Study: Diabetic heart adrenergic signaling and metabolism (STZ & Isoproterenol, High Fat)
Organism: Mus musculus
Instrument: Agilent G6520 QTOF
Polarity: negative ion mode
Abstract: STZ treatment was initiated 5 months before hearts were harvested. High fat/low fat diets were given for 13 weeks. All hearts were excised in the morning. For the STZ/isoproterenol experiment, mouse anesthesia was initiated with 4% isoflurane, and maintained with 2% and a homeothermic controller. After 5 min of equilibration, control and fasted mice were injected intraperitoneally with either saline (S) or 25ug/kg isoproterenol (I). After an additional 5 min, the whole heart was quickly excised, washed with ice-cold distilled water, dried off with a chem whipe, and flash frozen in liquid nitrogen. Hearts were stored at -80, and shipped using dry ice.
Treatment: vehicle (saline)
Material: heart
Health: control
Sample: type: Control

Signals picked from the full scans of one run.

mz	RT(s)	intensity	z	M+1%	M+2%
217.108	629	1.1e3	-	-	-
386.701	629	1.1e3	-	-	-
314.892	629	1.0e3	-	-	-
384.705	629	9.2e2	-	-	-
127.035	630	3.8e3	-	-	-
203.006	630	1.6e3	-	-	-
301.034	630	1.6e3	-	-	-
283.059	630	1.5e3	-	-	-
395.088	630	1.4e3	-	-	-
253.037	630	1.2e3	-	-	-
701.167	630	9.8e2	-	-	-
302.029	630	9.6e2	-	-	-
227.045	630	9.5e2	-	-	-
261.050	630	8.7e2	-	-	-
160.053	630	8.7e2	-	-	-
160.834	630	8.5e2	-	-	-
254.024	631	3.1e3	-	-	-
283.055	631	1.8e3	-	-	-
172.949	631	1.8e3	-	-	-
775.523	631	1.2e3	-	-	-
144.039	631	1.1e3	-	-	-
202.096	631	9.5e2	-	-	-
930.495	631	8.4e2	1	52	-
790.497	631	8.3e2	-	-	-
982.542	632	2.5e3	-	-	-
269.967	632	1.7e3	-	-	-
469.087	632	1.2e3	-	-	-
132.912	632	8.8e2	-	-	-
252.956	632	8.0e2	-	-	-
742.521	632	7.9e2	-	-	-
288.975	633	9.9e2	-	-	-
205.003	633	8.7e2	-	-	-
256.840	634	3.7e3	-	-	-
258.837	634	2.9e3	-	-	-
167.029	634	1.5e3	-	-	-
316.794	634	1.4e3	-	-	-
260.835	634	1.1e3	-	-	-
314.798	634	1.0e3	-	-	-
1025.471	634	8.0e2	1	58	-
200.880	635	2.2e3	-	-	-
298.828	635	8.9e2	-	-	-
896.560	635	8.9e2	-	-	-
198.883	636	3.4e3	-	-	-
232.992	636	1.1e3	-	-	-
296.831	636	1.0e3	-	-	-
404.790	636	1.0e3	-	-	-
222.924	636	7.9e2	-	-	-
248.884	637	2.0e3	-	-	-
410.806	637	1.4e3	-	-	-
182.915	637	1.3e3	-	-	-
422.757	637	9.9e2	-	-	-
180.997	637	9.8e2	-	-	-
412.801	637	9.0e2	-	-	-
164.030	637	8.8e2	-	-	-
228.922	638	3.4e3	-	-	-
180.918	638	3.1e3	-	-	-
238.874	638	2.8e3	-	-	-
304.844	638	2.6e3	-	-	-
286.879	638	2.5e3	-	-	-
294.892	638	2.4e3	-	-	-
240.871	638	2.0e3	-	-	-
190.041	638	1.3e3	-	-	-
236.013	638	1.1e3	-	-	-
402.797	638	9.5e2	-	-	-
214.944	638	9.1e2	-	-	-
468.765	638	8.6e2	-	-	-
274.917	638	8.0e2	-	-	-
392.840	639	1.2e3	-	-	-
362.802	639	1.2e3	-	-	-
400.853	639	1.1e3	-	-	-
450.801	639	8.4e2	-	-	-
150.991	640	3.3e3	-	-	-
306.842	640	1.8e3	-	-	-
172.013	640	1.4e3	-	-	-
256.951	640	1.4e3	-	-	-
334.883	640	1.2e3	-	-	-
288.877	640	9.4e2	-	-	-
129.011	641	3.8e3	-	-	-
216.962	641	3.1e3	-	-	-
344.838	641	1.4e3	-	-	-
206.984	641	1.2e3	-	-	-
346.834	641	1.1e3	-	-	-
280.968	641	1.0e3	-	-	-
364.799	641	9.9e2	-	-	-
458.810	641	9.0e2	-	-	-
908.506	641	8.8e2	-	-	-
142.047	641	8.1e2	-	-	-
208.948	642	2.3e3	-	-	-
244.991	642	2.2e3	-	-	-
190.985	642	2.1e3	-	-	-
214.947	642	1.2e3	-	-	-
257.053	642	1.0e3	-	-	-
313.039	642	8.8e2	-	-	-
87.004	643	4.5e3	-	-	-
293.022	643	4.0e3	-	-	-
130.044	643	1.5e3	-	-	-
224.006	643	8.1e2	-	-	-
335.021	643	7.9e2	-	-	-
168.957	644	2.4e3	-	-	-
143.045	644	1.6e3	-	-	-
166.943	644	1.5e3	-	-	-
222.001	644	1.4e3	-	-	-
144.961	644	1.3e3	-	-	-
397.060	644	1.3e3	-	-	-
248.961	644	1.0e3	-	-	-
118.962	644	8.2e2	-	-	-
997.531	645	1.3e3	1	75	-
117.019	646	1.1e3	-	-	-
135.036	646	9.2e2	-	-	-
200.051	649	1.2e3	-	-	-
287.047	650	3.4e3	-	-	-
279.057	650	3.2e3	-	-	-
352.848	650	2.0e3	-	-	-
93.040	650	1.8e3	-	-	-
217.042	650	1.6e3	-	-	-
278.061	650	1.1e3	-	-	-
503.157	650	8.9e2	-	-	-
909.523	650	8.3e2	-	-	-
383.100	651	2.8e3	1	24	-
176.975	651	1.8e3	-	-	-
983.536	651	1.8e3	1	66	-
134.040	651	1.4e3	-	-	-
302.043	652	1.6e3	-	-	-
162.952	652	1.6e3	-	-	-
204.960	652	9.3e2	-	-	-
443.115	652	8.4e2	-	-	-
174.009	653	1.7e3	-	-	-
164.970	653	1.4e3	-	-	-
167.035	653	9.0e2	-	-	-
832.552	653	8.2e2	1	59	-
150.015	654	2.3e3	-	-	-
966.971	654	1.8e3	-	-	-
99.002	655	8.5e2	-	-	-
878.562	656	1.6e3	1	56	-
160.053	657	1.6e3	-	-	-
764.490	658	1.9e3	-	-	-
405.142	658	1.2e3	-	-	-
558.347	658	1.2e3	-	-	-
316.109	658	3.4e3	-	-	-
298.031	658	2.0e3	-	-	-
198.953	658	9.8e2	-	-	-
334.012	658	9.1e2	-	-	-
442.118	658	8.7e2	-	-	-
321.069	659	3.9e3	-	-	-
116.961	659	3.0e3	-	-	-
300.092	659	1.8e3	-	-	-
968.522	659	1.3e3	-	-	-
336.004	659	8.5e2	-	-	-
240.077	660	4.1e3	-	-	-
226.079	660	4.0e3	-	-	-
244.089	660	3.0e3	-	-	-
451.161	660	1.4e3	-	-	-
304.052	660	1.4e3	-	-	-
300.029	660	1.2e3	-	-	-
225.083	660	1.1e3	-	-	-
262.059	660	1.1e3	-	-	-
103.035	660	1.1e3	-	-	-
243.095	660	1.0e3	-	-	-
1112.615	660	8.9e2	1	60	-
549.156	661	3.1e3	-	-	-
437.185	661	2.7e3	-	-	-
444.188	661	1.9e3	-	-	-
548.159	661	1.4e3	-	-	-
237.082	661	9.4e2	-	-	-
300.025	661	8.7e2	-	-	-
88.035	662	4.1e3	-	-	-
400.040	662	1.4e3	-	-	-
373.114	662	8.3e2	-	-	-
820.456	662	8.0e2	-	-	-
967.520	663	2.5e3	-	-	-
829.473	663	9.1e2	-	-	-
239.104	664	3.7e3	-	-	-
907.502	664	1.6e3	-	-	-
297.063	664	1.0e3	-	-	-
147.078	664	1.0e3	-	-	-
116.030	665	9.4e2	-	-	-
217.109	667	1.2e3	-	-	-
294.893	667	1.2e3	-	-	-
747.477	668	8.7e2	-	-	-
908.511	669	1.0e3	-	-	-
635.189	669	9.1e2	-	-	-
187.983	670	2.0e3	-	-	-
247.959	670	1.1e3	-	-	-
232.010	670	8.7e2	-	-	-
207.967	671	2.7e3	-	-	-
255.971	671	1.5e3	-	-	-
834.514	671	8.4e2	-	-	-
190.000	672	1.8e3	-	-	-
111.013	672	1.4e3	-	-	-
209.964	672	1.0e3	-	-	-
265.923	672	9.4e2	-	-	-
470.087	674	8.7e2	-	-	-
864.546	676	1.4e3	-	-	-
792.530	676	1.1e3	-	-	-
451.075	679	2.4e3	1	21	-
136.884	679	9.3e2	-	-	-
469.085	680	3.8e3	-	-	-
468.090	682	1.3e3	-	-	-
176.038	682	1.3e3	-	-	-
307.098	683	1.4e3	-	-	-
775.521	684	1.4e3	-	-	-
699.452	685	8.6e2	-	-	-
195.077	688	2.2e3	-	-	-
896.566	688	1.2e3	-	-	-
146.039	689	2.6e3	-	-	-
178.051	689	1.3e3	-	-	-
635.184	689	1.2e3	-	-	-
103.035	690	3.9e3	-	-	-
421.211	690	1.3e3	-	-	-
154.938	691	1.8e3	-	-	-
231.053	692	2.6e3	1	19	45
345.080	692	8.3e2	-	-	-
819.547	694	8.8e2	-	-	-
908.503	695	8.6e2	-	-	-
147.059	696	3.6e3	-	-	-
247.032	696	1.6e3	-	-	-
197.799	696	1.3e3	-	-	-
136.885	696	9.0e2	-	-	-
895.567	697	3.3e3	-	-	-
443.118	697	1.1e3	-	-	-
519.093	698	1.1e3	1	41	58
861.520	699	2.3e3	-	-	-
230.000	699	1.8e3	-	-	-
187.064	700	3.2e3	-	-	-
221.057	700	1.2e3	-	-	-
230.139	700	9.0e2	-	-	-
180.924	701	1.2e3	-	-	-
195.802	701	9.5e2	-	-	-
204.078	703	1.4e3	-	-	-
189.079	703	1.3e3	-	-	-
105.014	705	1.3e3	-	-	-
199.063	706	1.6e3	-	-	-
775.528	707	9.9e2	-	-	-
244.895	707	8.3e2	-	-	-
208.975	709	1.8e3	-	-	-
256.226	709	1.3e3	-	-	-
327.220	709	1.0e3	-	-	-
896.566	709	1.0e3	-	-	-
211.056	709	8.2e2	-	-	-
325.026	711	1.0e3	-	-	-
110.066	711	9.0e2	-	-	-
263.043	711	8.4e2	-	-	-
230.961	711	8.3e2	-	-	-
172.999	712	4.5e3	-	-	-
188.971	712	2.3e3	-	-	-
283.047	713	1.3e3	-	-	-
262.862	719	1.4e3	-	-	-
280.833	719	9.2e2	-	-	-
180.942	721	1.1e3	-	-	-
204.904	722	3.9e3	-	-	-
603.942	722	8.1e2	-	-	-
211.059	724	8.6e2	-	-	-
172.949	725	2.6e3	-	-	-
961.450	725	9.9e2	-	-	-
354.765	725	8.1e2	-	-	-
214.860	726	1.4e3	-	-	-
179.046	726	1.2e3	-	-	-
270.829	726	8.9e2	-	-	-
154.925	727	1.7e3	-	-	-
181.015	727	1.4e3	-	-	-
260.870	727	1.2e3	-	-	-
196.900	727	9.2e2	-	-	-
836.504	729	1.2e3	-	-	-
233.037	730	1.3e3	-	-	-
172.968	732	3.5e3	-	-	-
238.993	732	1.2e3	-	-	-
293.040	732	1.1e3	-	-	-
278.045	733	3.7e3	-	-	-
192.976	733	2.3e3	-	-	-
117.012	733	1.3e3	-	-	-
89.019	733	9.6e2	-	-	-
230.924	733	9.5e2	-	-	-
194.974	733	8.8e2	-	-	-
381.070	734	4.0e3	1	21	-
75.004	734	1.3e3	-	-	-
959.450	734	1.2e3	1	54	-
208.950	734	1.1e3	-	-	-
309.011	734	1.0e3	-	-	-
380.073	735	1.0e3	-	-	-
246.904	735	8.6e2	-	-	-
276.843	736	1.6e3	-	-	-
238.857	736	8.5e2	-	-	-
241.048	737	2.0e3	-	-	-
327.220	737	9.8e2	-	-	-
203.094	738	3.5e3	-	-	-
264.030	738	1.9e3	-	-	-
225.084	738	1.8e3	-	-	-
222.877	739	1.4e3	-	-	-
807.968	739	1.3e3	-	-	-
358.783	739	1.2e3	-	-	-
155.040	739	1.1e3	-	-	-
94.975	739	8.7e2	-	-	-
862.516	741	1.4e3	-	-	-
156.905	741	1.3e3	-	-	-
176.036	741	9.6e2	-	-	-
378.090	743	1.3e3	-	-	-
750.515	743	8.0e2	-	-	-
216.089	744	1.2e3	-	-	-
170.998	744	1.1e3	-	-	-
252.055	745	2.4e3	-	-	-
282.989	745	1.3e3	-	-	-
635.188	745	1.1e3	-	-	-
189.114	745	1.1e3	-	-	-
288.790	745	1.1e3	-	-	-
487.266	745	8.8e2	-	-	-
345.076	745	8.0e2	-	-	-
432.715	746	1.0e3	-	-	-
368.742	747	1.7e3	-	-	-
247.033	747	1.2e3	-	-	-
192.950	748	9.4e2	-	-	-
286.797	749	8.2e2	-	-	-
112.890	751	1.0e3	-	-	-
517.261	751	8.0e2	-	-	-
370.737	752	1.2e3	-	-	-
230.899	752	1.1e3	-	-	-
146.093	752	1.0e3	-	-	-
361.977	752	9.4e2	-	-	-
359.979	753	2.1e3	-	-	-
324.002	753	1.9e3	-	-	-
233.975	753	1.4e3	-	-	-
344.005	753	9.2e2	-	-	-
203.965	753	8.8e2	-	-	-
308.036	753	8.5e2	-	-	-
384.022	754	9.8e2	-	-	-
503.249	754	9.1e2	-	-	-
195.042	755	4.4e3	1	12	-
307.057	755	1.3e3	-	-	-
196.909	755	1.2e3	-	-	-
334.809	755	9.1e2	-	-	-
156.983	756	3.8e3	-	-	-
888.518	756	1.2e3	-	-	-
181.019	757	4.0e3	1	10	-
370.741	757	1.2e3	-	-	-
205.070	757	8.2e2	-	-	-
414.749	757	8.1e2	-	-	-
307.053	758	1.3e3	-	-	-
219.020	758	1.2e3	-	-	-
325.014	758	8.0e2	-	-	-
165.032	759	1.8e3	-	-	-
214.861	759	1.3e3	-	-	-
270.833	759	1.1e3	-	-	-
418.740	759	9.1e2	-	-	-
108.896	760	4.5e3	-	-	-
260.868	760	1.4e3	-	-	-
304.764	760	1.1e3	-	-	-
354.766	760	9.5e2	-	-	-
442.119	761	1.3e3	-	-	-
434.714	761	9.5e2	-	-	-
188.894	762	1.8e3	-	-	-
334.805	762	1.2e3	-	-	-
408.739	762	9.1e2	-	-	-
188.897	763	1.4e3	-	-	-
192.948	763	1.0e3	-	-	-
489.260	763	1.0e3	-	-	-
176.037	763	9.1e2	-	-	-
225.089	764	3.7e3	-	-	-
336.801	764	1.1e3	-	-	-
490.677	764	1.1e3	-	-	-
132.932	765	2.8e3	-	-	-
358.786	765	2.6e3	-	-	-
443.115	765	1.7e3	-	-	-
212.865	765	1.4e3	-	-	-
862.499	766	1.2e3	-	-	-
888.522	766	9.1e2	-	-	-
384.713	766	8.5e2	-	-	-
318.846	766	8.2e2	-	-	-
368.741	767	1.8e3	-	-	-
350.773	768	1.7e3	-	-	-
114.919	768	1.7e3	-	-	-
276.842	769	3.3e3	-	-	-
487.260	769	1.2e3	-	-	-
873.458	769	8.2e2	1	55	-
296.806	770	2.2e3	-	-	-
308.086	770	2.2e3	-	-	-
342.811	770	1.6e3	-	-	-
280.833	770	1.1e3	-	-	-
230.902	770	1.0e3	-	-	-
174.048	770	8.6e2	-	-	-
114.973	771	1.8e3	-	-	-
228.838	771	1.7e3	-	-	-
432.718	771	1.6e3	-	-	-
416.742	771	1.3e3	-	-	-
222.876	772	2.0e3	-	-	-
352.769	772	1.9e3	-	-	-
180.943	772	1.2e3	-	-	-
256.225	772	1.1e3	-	-	-
360.784	772	9.9e2	-	-	-
414.750	772	9.1e2	-	-	-
374.760	773	1.8e3	-	-	-
288.795	773	1.0e3	-	-	-
172.994	773	8.8e2	-	-	-
230.834	774	1.7e3	-	-	-
426.700	774	8.7e2	-	-	-
386.715	774	8.0e2	-	-	-
310.782	775	3.0e3	-	-	-
292.815	775	2.8e3	-	-	-
836.500	775	1.2e3	-	-	-
288.790	775	9.5e2	-	-	-
888.505	775	8.5e2	-	-	-
896.563	775	8.3e2	-	-	-
